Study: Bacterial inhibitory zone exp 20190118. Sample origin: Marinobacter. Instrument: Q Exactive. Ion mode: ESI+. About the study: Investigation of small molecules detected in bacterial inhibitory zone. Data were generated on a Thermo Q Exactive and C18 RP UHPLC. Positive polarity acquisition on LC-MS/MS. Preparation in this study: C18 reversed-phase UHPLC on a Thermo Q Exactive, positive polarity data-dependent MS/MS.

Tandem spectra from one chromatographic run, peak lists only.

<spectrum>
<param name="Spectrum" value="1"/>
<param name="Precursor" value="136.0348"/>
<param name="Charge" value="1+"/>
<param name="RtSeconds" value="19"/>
<mzs>78.997 88.076 97.008 99.003 104.008 113.019 122.019 136.035</mzs>
<intensities>0.033 0.147 0.110 0.123 0.037 0.408 1.000 0.283</intensities>
</spectrum>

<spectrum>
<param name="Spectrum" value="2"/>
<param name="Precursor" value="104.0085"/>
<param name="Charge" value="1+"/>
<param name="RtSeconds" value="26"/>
<mzs>60.987 78.997 84.960 97.008 99.003</mzs>
<intensities>0.109 0.212 0.046 1.000 0.077</intensities>
</spectrum>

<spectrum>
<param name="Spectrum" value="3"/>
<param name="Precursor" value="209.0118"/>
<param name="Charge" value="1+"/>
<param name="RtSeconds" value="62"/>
<mzs>63.934 84.960 102.970 149.060 150.063 169.024 187.035 209.012</mzs>
<intensities>0.051 1.000 0.171 0.161 0.064 0.085 0.069 0.154</intensities>
</spectrum>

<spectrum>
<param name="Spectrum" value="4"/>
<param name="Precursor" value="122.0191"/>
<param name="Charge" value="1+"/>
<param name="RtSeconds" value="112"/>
<mzs>56.965 60.987 72.937 78.997 79.018 80.945 84.960 88.023 95.049 97.008 99.003 104.009 105.045 116.966 120.024 122.019</mzs>
<intensities>0.009 0.025 0.021 0.043 0.026 0.013 0.019 0.014 0.282 0.217 0.035 0.026 0.012 0.021 0.012 1.000</intensities>
</spectrum>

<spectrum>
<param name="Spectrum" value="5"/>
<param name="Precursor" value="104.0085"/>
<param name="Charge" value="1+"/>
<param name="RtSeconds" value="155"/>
<mzs>58.066 60.987 78.997 84.960 97.008 99.003</mzs>
<intensities>0.032 0.111 0.197 0.036 1.000 0.066</intensities>
</spectrum>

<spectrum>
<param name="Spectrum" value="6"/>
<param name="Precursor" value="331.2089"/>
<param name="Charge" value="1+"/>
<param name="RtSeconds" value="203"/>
<mzs>62.918 64.978 331.209</mzs>
<intensities>0.024 0.034 1.000</intensities>
</spectrum>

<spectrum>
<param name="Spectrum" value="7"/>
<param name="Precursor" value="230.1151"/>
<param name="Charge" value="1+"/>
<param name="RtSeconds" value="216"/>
<mzs>135.851 148.088 203.064 224.939 225.986 230.115</mzs>
<intensities>0.051 0.047 0.066 0.066 0.072 1.000</intensities>
</spectrum>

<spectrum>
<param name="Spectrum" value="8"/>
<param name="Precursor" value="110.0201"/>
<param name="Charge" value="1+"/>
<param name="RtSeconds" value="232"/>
<mzs>67.055 72.937 77.999 81.070 87.004 90.948 96.009 105.003</mzs>
<intensities>0.042 0.041 0.126 0.033 1.000 0.031 0.088 0.046</intensities>
</spectrum>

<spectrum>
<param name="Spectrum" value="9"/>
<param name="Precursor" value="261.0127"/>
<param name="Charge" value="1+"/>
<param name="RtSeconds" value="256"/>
<mzs>61.947 84.044 84.960 90.977 148.040 163.039 166.122 172.084 215.086 233.097 261.013</mzs>
<intensities>0.132 0.297 0.159 0.159 0.241 0.498 0.228 0.139 0.403 0.341 1.000</intensities>
</spectrum>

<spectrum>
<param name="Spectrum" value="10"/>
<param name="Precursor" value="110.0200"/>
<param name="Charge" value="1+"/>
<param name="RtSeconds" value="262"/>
<mzs>67.055 72.937 77.999 81.070 87.004 88.004 90.948 96.009 105.003</mzs>
<intensities>0.050 0.033 0.125 0.034 1.000 0.041 0.041 0.108 0.044</intensities>
</spectrum>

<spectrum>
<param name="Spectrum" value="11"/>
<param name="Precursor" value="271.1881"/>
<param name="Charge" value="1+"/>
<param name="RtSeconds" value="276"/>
<mzs>53.952 62.023 73.920 225.985 257.172 271.188</mzs>
<intensities>0.053 0.052 0.055 0.122 0.082 1.000</intensities>
</spectrum>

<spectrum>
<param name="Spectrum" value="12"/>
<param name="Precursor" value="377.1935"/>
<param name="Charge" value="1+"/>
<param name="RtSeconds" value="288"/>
<mzs>63.984 70.978 71.985 83.008 231.118 244.112 247.856 360.179 377.194</mzs>
<intensities>0.028 0.023 0.027 0.024 0.033 0.182 0.026 0.040 1.000</intensities>
</spectrum>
